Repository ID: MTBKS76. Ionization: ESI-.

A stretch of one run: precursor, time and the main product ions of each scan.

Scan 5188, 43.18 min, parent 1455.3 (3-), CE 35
```text
1096.1 154
1401.9 204
1405.6 316
1407.4 286
1408.3 151
1410.8 194
1411.7 208
1413.1 272
1415.5 301
1416.6 999
1417.6 214
1418.4 250
1419.2 339
1420.1 155
1421.2 254
1422.2 587
1423.0 456
1423.6 350
1426.2 331
1426.8 394
1427.5 550
1428.3 455
1429.3 456
1432.2 325
1433.1 673
1434.0 747
1434.7 607
1437.4 200
```

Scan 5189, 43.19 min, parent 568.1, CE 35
```text
207.0 272
219.0 49
304.1 200
345.0 27
347.3 97
348.0 999
349.0 52
405.0 22
407.2 33
416.1 45
484.7 27
498.7 53
499.5 29
500.6 38
521.7 31
522.9 30
536.1 33
```

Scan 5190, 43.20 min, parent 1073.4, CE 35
```text
591.0 36
609.2 25
723.1 182
724.1 51
741.0 999
742.1 281
908.9 26
```

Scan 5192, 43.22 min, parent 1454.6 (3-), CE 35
```text
1096.4 176
1399.1 140
1402.1 274
1405.0 203
1405.7 151
1406.6 244
1407.5 170
1410.5 159
1411.6 259
1413.0 413
1416.0 532
1416.8 447
1417.8 235
1419.0 266
1419.6 367
1420.7 139
1421.7 395
1422.6 699
1423.4 518
1426.2 456
1427.0 525
1427.7 934
1428.9 485
1431.9 275
1432.9 544
1433.8 999
1434.5 568
1437.4 243
```

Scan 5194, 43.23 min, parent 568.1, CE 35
```text
207.0 214
304.1 166
347.9 999
349.1 23
432.9 27
498.8 33
499.5 22
510.9 26
521.8 46
533.2 22
```

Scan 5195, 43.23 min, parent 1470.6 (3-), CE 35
```text
1418.3 221
1421.2 273
1422.2 356
1424.2 238
1425.2 434
1426.3 242
1428.4 236
1429.3 330
1430.3 320
1431.5 752
1432.9 503
1434.0 756
1436.0 769
1436.9 374
1437.7 339
1438.5 229
1439.4 273
1440.2 284
1441.1 392
1441.9 783
1442.7 340
1443.7 999
1444.6 659
1445.8 518
1446.7 504
1447.3 584
1448.2 583
1451.4 245
```

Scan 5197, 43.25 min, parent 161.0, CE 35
```text
79.0 16
98.9 37
115.8 27
116.8 37
125.0 583
125.9 37
128.1 16
141.7 51
143.2 27
160.9 999
```

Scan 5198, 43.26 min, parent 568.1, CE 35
```text
207.0 284
219.0 103
303.9 82
347.8 999
348.8 43
480.8 25
484.7 41
498.6 33
508.8 32
521.2 24
522.0 80
545.0 24
548.5 26
551.2 20
```

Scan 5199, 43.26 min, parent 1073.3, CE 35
```text
723.1 132
724.0 44
741.1 999
742.1 281
```

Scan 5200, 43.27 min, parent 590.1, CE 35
```text
207.0 738
208.1 134
219.2 41
236.7 33
278.3 37
304.1 633
305.2 180
347.9 32
367.3 50
397.5 39
448.8 957
449.8 149
452.8 73
454.2 52
462.7 42
487.9 90
506.7 99
520.7 122
521.5 73
522.7 999
532.0 610
533.2 159
542.2 122
543.1 87
544.8 306
546.1 104
570.0 36
571.8 42
```

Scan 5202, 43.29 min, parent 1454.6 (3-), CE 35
```text
1053.5 177
1398.4 171
1401.3 244
1405.0 236
1406.0 267
1407.3 182
1408.4 201
1411.3 283
1412.2 231
1413.3 329
1416.2 579
1417.2 571
1418.9 327
1419.6 227
1420.7 398
1421.7 343
1422.9 978
1423.9 175
1426.4 552
1427.3 873
1428.3 740
1429.1 362
1430.1 184
1432.4 367
1433.1 219
1433.8 999
1434.5 915
1435.2 209
```

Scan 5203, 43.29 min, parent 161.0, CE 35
```text
84.8 27
88.8 38
92.9 35
101.0 21
112.8 17
115.0 16
116.2 18
116.8 18
125.0 578
130.9 53
132.9 25
143.0 52
160.9 999
```

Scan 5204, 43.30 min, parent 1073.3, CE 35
```text
723.1 138
724.2 37
741.1 999
742.1 255
```

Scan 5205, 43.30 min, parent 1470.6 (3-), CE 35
```text
1410.9 387
1419.4 248
1420.4 358
1421.8 394
1422.7 401
1425.9 322
1427.5 296
1429.6 314
1431.3 372
1432.3 652
1433.1 356
1433.8 666
1434.7 497
1435.7 427
1436.8 823
1437.7 389
1438.5 591
1439.5 245
1440.6 420
1441.3 379
1442.0 635
1443.1 999
1445.1 370
1445.9 502
1446.8 481
1447.9 694
1448.8 306
1452.6 231
```

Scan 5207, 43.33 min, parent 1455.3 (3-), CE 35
```text
1401.7 291
1405.0 136
1405.9 180
1406.7 132
1407.5 119
1410.9 116
1411.8 185
1412.8 253
1413.5 239
1415.8 346
1416.7 516
1417.5 267
1418.5 253
1419.4 333
1420.3 134
1421.3 292
1422.2 499
1423.0 326
1423.8 246
1426.4 474
1427.5 708
1428.5 449
1429.3 373
1432.0 271
1432.9 470
1433.9 999
1435.0 339
1437.6 252
```

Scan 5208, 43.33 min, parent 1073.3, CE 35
```text
723.1 103
724.2 30
741.0 999
742.1 299
```

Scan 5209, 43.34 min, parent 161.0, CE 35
```text
72.9 21
97.0 14
97.9 10
99.0 32
100.9 23
114.6 26
116.2 26
116.9 77
125.0 421
125.8 91
131.0 41
142.8 26
161.0 999
```

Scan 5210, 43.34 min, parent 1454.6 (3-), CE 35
```text
1096.1 182
1284.3 172
1401.6 151
1404.9 156
1407.7 184
1410.7 233
1411.6 302
1412.5 313
1413.3 246
1415.5 312
1416.2 288
1416.8 396
1417.8 262
1418.8 261
1419.7 259
1420.7 205
1421.7 375
1422.4 491
1423.2 581
1426.2 420
1427.3 999
1428.5 677
1429.5 248
1431.6 189
1432.5 407
1433.4 546
1434.3 801
1435.0 183
```

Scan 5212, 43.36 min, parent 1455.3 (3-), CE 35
```text
1054.1 147
1096.0 174
1394.7 180
1405.3 218
1406.2 140
1406.9 150
1407.7 162
1410.8 259
1412.0 182
1412.9 366
1413.9 231
1416.0 196
1416.8 882
1418.3 160
1419.1 277
1421.1 192
1422.1 504
1422.9 558
1423.8 226
1426.4 490
1427.5 948
1428.4 212
1429.1 335
1432.2 383
1433.2 603
1434.1 999
1434.9 319
1437.8 187
```

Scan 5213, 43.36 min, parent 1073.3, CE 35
```text
723.0 130
724.2 24
741.1 999
742.2 281
```

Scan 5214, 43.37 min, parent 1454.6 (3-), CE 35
```text
1390.9 110
1396.0 114
1402.2 109
1405.2 220
1406.9 113
1410.0 113
1410.7 134
1411.7 255
1412.8 219
1413.6 330
1416.0 390
1416.9 436
1417.8 146
1418.8 313
1419.8 160
1420.7 175
1421.7 245
1422.8 612
1423.8 286
1426.4 350
1427.3 999
1428.5 690
1429.7 330
1431.8 177
1432.9 390
1433.8 841
1434.6 574
1437.3 179
```

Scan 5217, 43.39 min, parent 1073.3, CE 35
```text
591.1 22
723.1 137
724.1 31
741.1 999
742.2 292
909.0 21
```

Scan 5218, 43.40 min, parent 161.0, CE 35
```text
59.0 12
81.3 24
84.8 18
89.3 26
117.1 27
119.1 24
125.0 359
129.7 47
133.0 31
160.9 999
```

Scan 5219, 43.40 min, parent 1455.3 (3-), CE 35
```text
1096.1 182
1268.5 120
1400.7 171
1402.0 169
1405.2 116
1406.0 152
1407.0 126
1410.7 144
1412.1 115
1413.0 370
1416.5 896
1417.7 269
1418.6 344
1419.3 149
1420.2 224
1421.9 386
1422.6 406
1423.3 346
1426.2 365
1427.2 792
1428.1 691
1428.9 253
1429.6 153
1431.8 224
1432.8 592
1433.6 428
1434.4 999
1437.4 165
```

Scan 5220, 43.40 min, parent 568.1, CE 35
```text
207.1 161
218.8 54
304.1 138
347.8 999
348.9 44
483.0 32
484.3 31
500.5 73
510.8 22
520.3 32
521.2 22
521.9 60
```

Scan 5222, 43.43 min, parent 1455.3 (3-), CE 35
```text
1095.8 166
1399.1 156
1401.4 270
1407.2 294
1408.1 155
1410.3 175
1411.1 199
1413.0 360
1414.2 172
1416.6 999
1417.8 329
1418.8 494
1419.8 210
1420.8 387
1421.7 415
1422.4 535
1423.3 693
1424.4 179
1426.5 754
1427.6 757
1428.6 804
1429.5 364
1432.0 501
1432.8 159
1433.4 929
1434.4 965
1435.3 204
1437.5 154
```

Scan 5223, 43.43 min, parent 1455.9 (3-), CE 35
```text
1405.5 274
1406.4 221
1407.5 219
1410.2 180
1412.0 197
1412.7 281
1413.3 264
1413.9 220
1415.2 286
1416.1 431
1416.7 703
1417.6 327
1418.4 354
1419.3 390
1421.7 378
1422.3 308
1422.9 559
1425.9 315
1426.9 745
1427.8 740
1428.5 746
1429.3 361
1429.9 273
1433.0 999
1433.9 948
1434.5 641
1435.5 414
1437.8 325
```

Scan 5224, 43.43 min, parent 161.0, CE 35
```text
71.0 44
82.9 78
92.8 92
114.6 30
117.0 130
124.8 607
126.9 72
131.0 33
143.0 38
160.9 999
```

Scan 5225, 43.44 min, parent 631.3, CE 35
```text
221.0 258
262.8 365
306.1 63
307.1 43
323.0 66
366.0 49
409.0 50
411.2 144
412.3 58
469.3 999
470.3 174
471.2 67
483.8 54
490.9 53
545.4 53
547.1 44
561.9 140
562.8 124
573.1 742
574.2 220
583.8 122
585.4 194
586.7 104
588.0 47
608.6 44
612.0 150
613.2 700
614.4 276
```

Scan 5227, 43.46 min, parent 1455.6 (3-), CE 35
```text
1096.8 164
1395.5 186
1399.7 152
1406.7 159
1407.4 223
1408.2 216
1410.9 173
1411.9 398
1413.0 276
1415.7 281
1416.5 761
1417.5 678
1418.7 379
1420.0 301
1420.9 267
1422.1 549
1422.8 490
1423.8 367
1426.2 333
1427.0 557
1427.7 965
1428.5 628
1429.4 448
1432.2 349
1433.3 519
1434.1 999
1434.9 406
1437.7 288
```

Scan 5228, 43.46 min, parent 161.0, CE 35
```text
59.0 18
70.9 24
74.9 30
85.0 40
89.2 24
98.9 34
112.9 73
116.9 66
124.9 624
125.9 37
127.0 30
131.1 110
133.0 59
160.9 999
```

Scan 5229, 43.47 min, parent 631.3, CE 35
```text
221.3 136
262.9 444
308.0 59
323.0 118
366.3 80
411.2 350
450.9 89
469.3 999
470.2 264
482.9 82
483.9 56
493.2 102
494.2 44
495.9 47
561.7 40
562.8 80
564.6 57
573.3 548
574.3 195
575.2 61
583.7 299
584.7 271
585.9 186
587.6 126
594.5 96
612.1 63
613.2 652
614.2 210
```

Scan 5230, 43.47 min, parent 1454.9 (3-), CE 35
```text
1053.5 154
1096.2 176
1399.5 151
1401.5 191
1402.4 188
1404.5 164
1405.4 240
1406.7 142
1407.9 323
1410.5 224
1411.5 178
1412.5 364
1413.4 327
1415.2 178
1416.4 844
1417.4 386
1418.4 200
1419.3 350
1421.7 311
1422.8 999
1426.3 484
1427.3 939
1428.2 642
1429.2 466
1431.7 292
1432.7 485
1433.6 602
1434.5 967
```

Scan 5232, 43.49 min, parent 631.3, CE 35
```text
221.1 278
244.0 64
262.8 211
306.0 88
411.2 132
469.2 999
470.2 271
482.9 51
489.7 60
490.7 57
501.0 52
509.4 50
544.8 80
545.4 58
561.7 164
562.6 116
573.1 658
574.3 183
583.6 482
584.8 151
585.9 82
587.3 184
588.1 65
608.1 70
608.9 56
612.1 251
613.2 706
614.4 94
```

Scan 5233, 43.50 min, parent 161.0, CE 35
```text
92.9 45
124.9 951
125.8 42
132.2 109
142.9 41
145.3 55
161.0 999
```

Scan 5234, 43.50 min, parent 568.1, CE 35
```text
206.9 188
219.1 60
304.0 279
347.2 69
347.9 999
348.9 86
417.0 25
432.7 33
483.1 21
484.4 44
487.3 24
498.8 49
499.8 41
500.8 48
509.0 30
521.4 107
522.1 28
```

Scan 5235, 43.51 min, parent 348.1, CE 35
```text
207.0 999
208.1 112
290.9 241
291.8 22
292.9 52
304.0 952
305.0 202
```

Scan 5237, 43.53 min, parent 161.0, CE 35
```text
98.2 18
113.0 21
114.7 30
115.8 51
116.9 60
120.4 33
125.0 526
126.2 46
128.9 63
130.0 30
131.0 24
160.9 999
```

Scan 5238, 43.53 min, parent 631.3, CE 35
```text
221.1 299
262.7 308
275.3 108
306.0 189
306.7 102
323.0 68
365.9 87
411.2 230
439.9 70
469.3 999
470.2 523
493.3 69
494.9 114
555.3 96
562.6 125
563.5 189
564.7 68
573.2 793
574.2 330
581.9 73
583.8 512
584.9 255
586.0 193
587.0 133
595.1 106
612.0 500
613.2 893
614.1 404
```

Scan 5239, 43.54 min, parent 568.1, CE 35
```text
207.1 152
219.1 38
304.1 123
347.9 999
348.9 42
500.3 25
501.2 27
508.8 26
520.1 28
522.1 20
522.9 26
525.2 46
```

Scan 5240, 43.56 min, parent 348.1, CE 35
```text
207.0 999
208.0 126
290.9 262
291.8 24
304.0 983
305.0 215
```

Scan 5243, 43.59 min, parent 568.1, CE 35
```text
207.0 181
304.0 206
347.8 999
348.8 28
483.8 33
500.2 23
521.1 26
522.1 56
```

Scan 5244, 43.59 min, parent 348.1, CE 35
```text
207.0 959
208.1 108
290.8 273
291.9 23
304.0 999
305.0 210
```

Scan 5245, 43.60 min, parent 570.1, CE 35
```text
207.0 159
221.0 40
304.1 147
347.8 999
348.9 272
349.8 126
416.7 46
464.9 21
500.4 27
501.1 36
502.6 80
510.9 35
523.8 23
525.0 22
544.4 22
```

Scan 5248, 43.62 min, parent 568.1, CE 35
```text
207.1 224
218.9 57
304.1 202
324.8 23
347.9 999
348.9 47
498.9 72
500.8 35
506.3 48
508.8 38
520.3 45
521.2 50
522.7 26
```

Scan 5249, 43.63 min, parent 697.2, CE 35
```text
207.0 70
270.5 75
287.3 114
304.1 107
347.9 661
494.2 115
538.0 241
541.1 113
560.6 154
561.5 96
575.3 75
593.1 495
594.3 116
599.4 534
600.4 105
602.4 105
619.1 270
620.3 99
630.7 65
638.8 82
639.8 163
640.7 247
643.4 65
649.6 219
651.5 76
653.2 999
665.1 100
678.8 105
```

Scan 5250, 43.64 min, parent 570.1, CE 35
```text
207.0 264
207.9 57
220.8 21
304.1 239
305.1 72
306.1 22
347.9 999
348.9 412
349.9 139
432.7 29
434.9 32
484.7 36
486.4 24
500.7 58
501.7 51
502.6 44
510.8 42
523.0 28
524.0 68
525.0 43
527.0 26
```

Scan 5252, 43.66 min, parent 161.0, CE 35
```text
72.9 23
87.0 21
89.1 25
113.2 15
115.9 24
116.8 41
125.0 599
126.9 58
130.9 154
134.2 24
140.7 33
160.9 999
```

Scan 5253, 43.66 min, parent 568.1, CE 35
```text
207.0 232
218.8 51
304.1 232
347.2 84
347.9 999
348.9 23
484.8 26
492.2 28
500.5 30
509.0 60
520.8 44
521.7 98
550.1 25
```

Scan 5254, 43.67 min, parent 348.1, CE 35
```text
207.0 999
208.0 123
290.8 264
291.9 22
304.0 954
305.0 184
```

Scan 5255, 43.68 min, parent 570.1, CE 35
```text
207.0 237
219.1 24
220.2 41
304.1 180
347.8 999
348.8 375
349.8 72
416.8 41
418.5 22
432.8 47
443.4 39
483.6 22
484.6 55
500.2 60
502.7 137
510.8 63
512.9 27
523.9 24
525.7 26
527.4 36
546.6 21
```
